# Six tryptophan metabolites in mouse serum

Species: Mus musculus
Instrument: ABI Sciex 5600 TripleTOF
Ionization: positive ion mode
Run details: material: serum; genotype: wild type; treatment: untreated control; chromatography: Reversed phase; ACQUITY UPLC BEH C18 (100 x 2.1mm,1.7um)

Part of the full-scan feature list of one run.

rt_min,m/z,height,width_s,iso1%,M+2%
12.47,291.1572,6.3e3,10,-,-
12.47,391.2843,5.0e3,12,24,-
12.47,432.2791,4.4e3,7,-,-
12.47,441.2096,4.0e3,12,38,-
12.47,436.2546,2.9e3,29,45,-
12.55,344.2797,4.0e3,12,-,-
12.59,357.2790,7.5e3,7,-,-
12.59,237.1849,3.0e3,14,-,-
12.63,373.2203,3.7e3,12,19,-
12.75,417.2479,4.9e3,7,25,-
12.75,439.2304,4.0e3,7,-,-
12.79,370.2959,1.1e4,10,-,-
12.79,367.2089,2.8e3,12,-,-
12.79,345.2271,2.1e3,10,-,-
12.83,421.3172,6.6e3,7,-,-
12.83,399.2452,5.5e3,14,-,-
12.83,394.2917,4.8e3,10,19,-
12.87,437.1939,1.5e4,14,-,-
12.87,460.2699,2.7e3,12,-,-
12.87,346.1688,2.5e3,14,-,-
12.87,357.2797,2.3e3,7,-,-
12.87,241.1798,2.1e3,12,-,-
12.91,339.2150,3.0e3,10,-,-
12.95,378.2404,1.5e4,7,25,-
12.95,350.2544,4.3e3,10,-,-
12.95,241.1410,3.6e3,10,-,-
12.99,431.2632,5.7e3,10,29,-
12.99,453.2456,4.6e3,14,-,-
13.03,372.3110,2.0e4,7,25,-
13.07,278.2088,4.4e3,10,-,-
13.07,211.1326,3.5e3,10,-,-
13.07,422.3262,2.2e3,7,-,-
13.07,256.2275,2.1e3,7,-,-
13.11,331.2636,2.1e3,21,-,-
13.15,437.1934,1.7e5,10,22,4
13.15,851.3976,2.1e4,7,62,-
13.15,460.2695,2.1e4,10,29,-
13.15,398.3266,1.8e4,7,26,-
13.15,433.2418,1.5e4,7,-,-
13.15,417.2178,1.2e4,7,-,-
13.15,453.1677,9.4e3,10,31,11
13.15,281.1385,3.4e3,7,-,-
13.19,307.2633,9.2e3,19,24,-
13.19,369.2266,3.4e3,10,-,-
13.19,337.2344,3.1e3,40,-,-
13.19,588.3656,3.0e3,10,-,-
13.23,448.3426,6.6e3,7,-,-
13.23,445.2797,5.6e3,7,-,-
13.23,516.3067,3.8e3,12,-,-
13.23,195.1013,3.6e3,12,-,-
13.23,209.1168,3.1e3,7,-,-
13.23,167.0698,2.6e3,10,-,-
13.31,492.3084,7.5e3,12,32,-
13.35,337.1046,1.3e4,10,21,-
13.35,491.3061,2.6e3,10,-,-
13.35,447.2860,2.2e3,12,-,-
13.39,441.3365,7.2e3,14,44,-
13.39,452.3124,2.8e3,7,-,-
13.39,423.3267,2.8e3,14,-,-
13.43,400.3425,9.4e4,7,25,-
13.43,380.2565,8.8e4,10,22,-
13.43,402.2384,6.2e3,7,34,-
13.43,362.2457,3.5e3,7,40,-
13.43,264.2693,2.7e3,7,-,-
13.43,392.3125,2.5e3,10,-,-
13.46,357.2788,1.1e4,14,28,-
13.50,468.3079,2.2e5,10,23,-
13.50,500.2768,1.7e5,10,25,-
13.50,490.2899,2.9e4,14,-,-
13.50,522.2581,1.4e4,10,28,-
13.50,476.2771,1.2e4,12,25,-
13.54,542.3228,6.4e5,7,51,7
13.54,564.3058,1.1e5,7,33,-
13.54,566.3231,2.7e4,10,33,-
13.54,524.2759,7.7e3,12,-,-
13.54,299.6254,6.2e3,12,-,-
13.54,290.6389,5.5e3,7,-,-
13.54,525.2866,4.6e3,10,-,-
13.58,518.3235,1.8e5,12,31,-
13.58,540.3053,4.2e4,10,29,-
13.58,382.2714,3.6e4,7,21,-
13.58,530.3235,7.5e3,12,-,-
13.58,506.3241,6.9e3,17,23,-
13.58,496.3377,5.0e3,17,-,-
13.58,524.3718,2.7e3,31,-,-
13.58,271.1515,2.1e3,33,-,-
13.58,315.1781,2.1e3,121,-,-
13.66,512.3350,6.2e4,7,28,-
13.66,452.2775,2.2e4,7,-,-
13.66,534.3163,1.4e4,7,-,-
13.66,688.3463,8.0e3,10,-,-
13.70,494.3233,1.2e6,10,24,5
13.70,516.3060,1.3e5,10,46,-
13.70,266.6397,7.2e3,14,-,-
13.70,385.2733,6.5e3,12,-,-
13.70,476.3120,5.1e3,7,-,-
13.70,276.1282,2.2e3,10,-,-
13.70,596.2480,2.2e3,12,-,-
13.74,538.4229,9.4e3,10,-,-
13.74,559.7982,4.9e3,14,-,-
